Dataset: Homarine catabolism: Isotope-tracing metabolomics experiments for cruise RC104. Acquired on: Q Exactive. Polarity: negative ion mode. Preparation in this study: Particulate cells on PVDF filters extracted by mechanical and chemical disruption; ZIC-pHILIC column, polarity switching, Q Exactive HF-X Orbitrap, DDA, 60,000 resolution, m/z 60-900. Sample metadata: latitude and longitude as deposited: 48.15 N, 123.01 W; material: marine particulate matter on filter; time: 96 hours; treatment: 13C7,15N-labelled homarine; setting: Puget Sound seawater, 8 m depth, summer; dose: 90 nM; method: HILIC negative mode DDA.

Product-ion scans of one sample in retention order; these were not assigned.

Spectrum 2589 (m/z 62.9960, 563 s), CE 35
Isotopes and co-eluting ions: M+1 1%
62.996 <100>

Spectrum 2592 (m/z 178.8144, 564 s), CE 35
178.814 <100>
99.925 <3>
96.975 <1>
80.916 <13>
78.918 <10>
75.007 <1>

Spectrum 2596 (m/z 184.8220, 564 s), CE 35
184.822 <88>
152.995 <1>
110.984 <13>
82.953 <1>
80.916 <100>
78.958 <7>
78.918 <2>
61.987 <4>

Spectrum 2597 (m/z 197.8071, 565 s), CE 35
197.807 <70>
171.067 <2>
162.838 <100>
160.841 <37>
80.916 <1>
78.918 <2>
65.013 <1>

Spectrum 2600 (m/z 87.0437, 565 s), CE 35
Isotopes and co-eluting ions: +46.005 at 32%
87.044 <100>
83.976 <4>
70.085 <4>

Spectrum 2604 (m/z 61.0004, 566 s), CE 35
60.992 <100>

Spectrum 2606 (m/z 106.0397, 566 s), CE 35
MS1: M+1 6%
106.040 <100>
79.029 <1>
65.013 <15>
64.018 <10>
59.995 <3>

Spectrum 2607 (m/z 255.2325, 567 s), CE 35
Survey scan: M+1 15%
255.233 <100>
224.880 <1>
219.845 <1>
219.273 <1>
219.261 <1>
198.865 <1>
176.816 <12>
152.995 <3>
80.916 <20>
78.958 <1>
78.918 <5>

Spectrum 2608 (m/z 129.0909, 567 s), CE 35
129.091 <100>
105.144 <19>
65.013 <19>

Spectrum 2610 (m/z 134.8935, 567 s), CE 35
134.894 <100>
99.924 <3>
92.024 <1>
62.043 <1>

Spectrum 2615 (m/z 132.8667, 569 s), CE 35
132.867 <100>
106.040 <1>
93.000 <5>
91.029 <1>
74.993 <1>
74.990 <1>
65.013 <2>

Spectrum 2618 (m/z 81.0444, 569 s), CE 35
80.916 <100>

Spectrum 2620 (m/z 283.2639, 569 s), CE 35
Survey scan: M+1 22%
283.264 <100>
221.118 <1>
219.114 <2>
204.791 <1>
177.127 <1>
151.045 <2>
151.038 <2>
150.041 <3>
134.018 <1>
133.014 <1>
109.065 <1>
78.918 <1>

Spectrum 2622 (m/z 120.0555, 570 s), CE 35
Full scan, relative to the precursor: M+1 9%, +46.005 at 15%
120.055 <100>
112.005 <4>
102.119 <5>
73.953 <4>
61.987 <9>
59.044 <4>

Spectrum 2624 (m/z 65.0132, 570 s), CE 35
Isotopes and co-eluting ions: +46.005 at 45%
65.013 <100>
58.952 <1>

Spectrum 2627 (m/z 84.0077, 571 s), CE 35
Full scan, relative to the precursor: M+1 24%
80.662 <65>
77.617 <67>
76.002 <87>
72.742 <76>
72.735 <67>
69.671 <83>
57.033 <100>

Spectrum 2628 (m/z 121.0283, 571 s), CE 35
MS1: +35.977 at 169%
121.028 <100>
94.992 <15>
93.033 <63>
83.963 <9>
65.997 <27>
65.096 <9>

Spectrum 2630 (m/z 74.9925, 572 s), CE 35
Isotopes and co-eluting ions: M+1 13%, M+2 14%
74.993 <100>
59.966 <1>

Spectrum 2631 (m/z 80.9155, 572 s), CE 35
80.916 <100>

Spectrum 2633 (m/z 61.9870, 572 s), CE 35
61.995 <31>
61.987 <100>
60.992 <1>

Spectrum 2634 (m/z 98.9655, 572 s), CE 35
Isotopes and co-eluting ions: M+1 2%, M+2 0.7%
85.835 <79>
80.339 <78>
73.365 <100>
71.226 <71>
65.253 <72>
64.399 <72>
60.992 <76>
60.442 <68>
59.165 <66>
59.126 <68>
57.142 <96>
55.812 <84>

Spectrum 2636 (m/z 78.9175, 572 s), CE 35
78.918 <100>

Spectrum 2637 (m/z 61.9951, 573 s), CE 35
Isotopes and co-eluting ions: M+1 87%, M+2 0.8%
61.995 <30>
61.987 <100>

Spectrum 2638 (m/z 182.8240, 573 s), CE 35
182.824 <100>
127.075 <1>
80.916 <60>
78.918 <53>
61.987 <39>

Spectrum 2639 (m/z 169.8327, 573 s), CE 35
169.833 <21>
134.864 <100>
132.867 <34>

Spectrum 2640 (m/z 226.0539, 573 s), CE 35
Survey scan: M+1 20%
226.054 <62>
198.818 <3>
166.054 <4>
156.011 <100>
144.873 <4>
141.000 <24>
133.099 <3>
93.033 <3>
92.049 <5>
80.916 <4>
78.918 <6>
57.033 <86>

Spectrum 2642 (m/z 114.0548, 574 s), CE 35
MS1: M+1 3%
114.055 <100>
86.024 <1>
66.034 <2>

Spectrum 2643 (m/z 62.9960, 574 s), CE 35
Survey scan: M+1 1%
62.996 <100>
60.992 <1>

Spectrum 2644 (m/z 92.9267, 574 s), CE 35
92.927 <100>
74.989 <6>
73.010 <13>
66.017 <3>
65.997 <5>
65.038 <5>
65.013 <11>
52.896 <2>

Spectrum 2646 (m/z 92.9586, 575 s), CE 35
92.959 <100>
74.990 <21>
73.010 <34>
65.997 <22>
65.038 <15>
65.013 <48>
63.955 <7>
63.950 <8>
58.900 <8>
56.039 <7>

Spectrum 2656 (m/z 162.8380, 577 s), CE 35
162.838 <100>
136.050 <1>
121.051 <6>
120.055 <1>
82.040 <1>
80.916 <53>
78.918 <1>
65.013 <1>

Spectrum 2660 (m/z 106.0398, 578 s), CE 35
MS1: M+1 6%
106.040 <100>
79.029 <1>
65.013 <15>
64.018 <11>
59.995 <3>

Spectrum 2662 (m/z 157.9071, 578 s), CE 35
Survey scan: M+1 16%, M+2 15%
157.907 <68>
96.975 <1>
92.049 <12>
81.976 <1>
80.916 <1>
78.918 <17>
61.987 <100>

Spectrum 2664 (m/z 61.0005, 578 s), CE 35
60.992 <100>

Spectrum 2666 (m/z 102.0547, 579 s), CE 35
102.055 <100>
99.235 <5>
98.470 <4>
73.028 <85>
69.413 <5>
55.201 <5>
53.592 <4>

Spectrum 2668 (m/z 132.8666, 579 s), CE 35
132.867 <100>
93.000 <3>
91.029 <1>
74.993 <1>
74.990 <1>
65.013 <1>

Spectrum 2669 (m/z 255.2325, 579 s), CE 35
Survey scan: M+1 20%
255.233 <100>
224.880 <1>
218.831 <1>
218.819 <1>
198.864 <1>
194.093 <1>
176.816 <3>
152.995 <3>
80.916 <18>
78.918 <7>

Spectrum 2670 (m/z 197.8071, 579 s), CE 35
197.807 <68>
171.067 <1>
162.838 <100>
160.841 <36>

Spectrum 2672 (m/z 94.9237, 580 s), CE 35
94.924 <2>
79.956 <2>
76.969 <100>

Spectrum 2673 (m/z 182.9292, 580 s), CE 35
182.929 <48>
80.916 <47>
78.918 <45>
61.987 <100>

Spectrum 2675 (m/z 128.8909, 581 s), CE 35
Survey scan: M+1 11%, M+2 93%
129.091 <2>
128.891 <100>

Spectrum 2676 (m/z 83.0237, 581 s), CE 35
83.024 <100>
66.958 <5>
65.013 <1>

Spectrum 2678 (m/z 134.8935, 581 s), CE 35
134.893 <100>
99.924 <3>
75.007 <1>

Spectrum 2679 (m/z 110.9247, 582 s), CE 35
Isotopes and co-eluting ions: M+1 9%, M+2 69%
110.925 <100>
54.701 <2>
52.356 <1>
51.891 <1>

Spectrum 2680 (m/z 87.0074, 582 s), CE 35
87.007 <100>
83.088 <19>
75.966 <20>
58.041 <18>
55.923 <20>

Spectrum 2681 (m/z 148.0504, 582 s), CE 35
148.051 <100>
146.096 <96>
126.827 <25>
126.149 <30>
106.040 <47>
104.132 <26>
100.133 <30>
92.049 <86>

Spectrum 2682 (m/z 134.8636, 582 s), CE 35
134.864 <100>
99.925 <1>

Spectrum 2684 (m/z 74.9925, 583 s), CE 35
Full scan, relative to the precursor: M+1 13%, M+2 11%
74.993 <100>
59.966 <1>

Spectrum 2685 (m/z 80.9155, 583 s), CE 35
80.916 <100>

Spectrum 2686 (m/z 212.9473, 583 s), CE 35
212.948 <41>
176.970 <7>
170.936 <5>
157.015 <11>
156.011 <7>
155.001 <17>
149.115 <58>
148.112 <4>
147.100 <36>
146.096 <4>
142.004 <19>
141.000 <19>
138.910 <4>
137.046 <8>
136.043 <11>
132.990 <3>
94.980 <26>
93.053 <13>
92.049 <14>
65.968 <7>
64.969 <100>
63.961 <47>

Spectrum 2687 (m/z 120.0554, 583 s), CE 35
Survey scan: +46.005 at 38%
120.056 <100>
93.033 <5>
66.962 <4>
61.987 <20>

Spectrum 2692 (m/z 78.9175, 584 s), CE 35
78.918 <100>

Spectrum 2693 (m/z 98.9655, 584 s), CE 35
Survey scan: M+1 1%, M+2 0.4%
78.042 <82>
76.914 <91>
60.992 <100>

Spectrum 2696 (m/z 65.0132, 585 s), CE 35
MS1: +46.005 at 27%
65.013 <100>
59.425 <1>

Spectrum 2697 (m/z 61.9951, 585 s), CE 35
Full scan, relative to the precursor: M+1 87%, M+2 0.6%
61.995 <26>
61.987 <100>

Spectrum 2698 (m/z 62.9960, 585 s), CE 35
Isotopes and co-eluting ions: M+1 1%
62.996 <100>
60.992 <1>

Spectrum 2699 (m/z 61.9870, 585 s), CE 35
61.995 <26>
61.987 <100>

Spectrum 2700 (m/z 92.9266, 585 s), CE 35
92.927 <100>
74.990 <2>
73.010 <4>
69.078 <1>
65.997 <3>
65.013 <7>
56.919 <1>

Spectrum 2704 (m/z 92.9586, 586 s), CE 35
92.959 <100>
76.012 <6>
75.961 <7>
74.989 <11>
73.010 <30>
65.997 <12>
65.038 <9>
65.013 <22>

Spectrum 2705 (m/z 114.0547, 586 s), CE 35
114.055 <100>
86.023 <1>
78.918 <2>
75.974 <1>
66.034 <3>
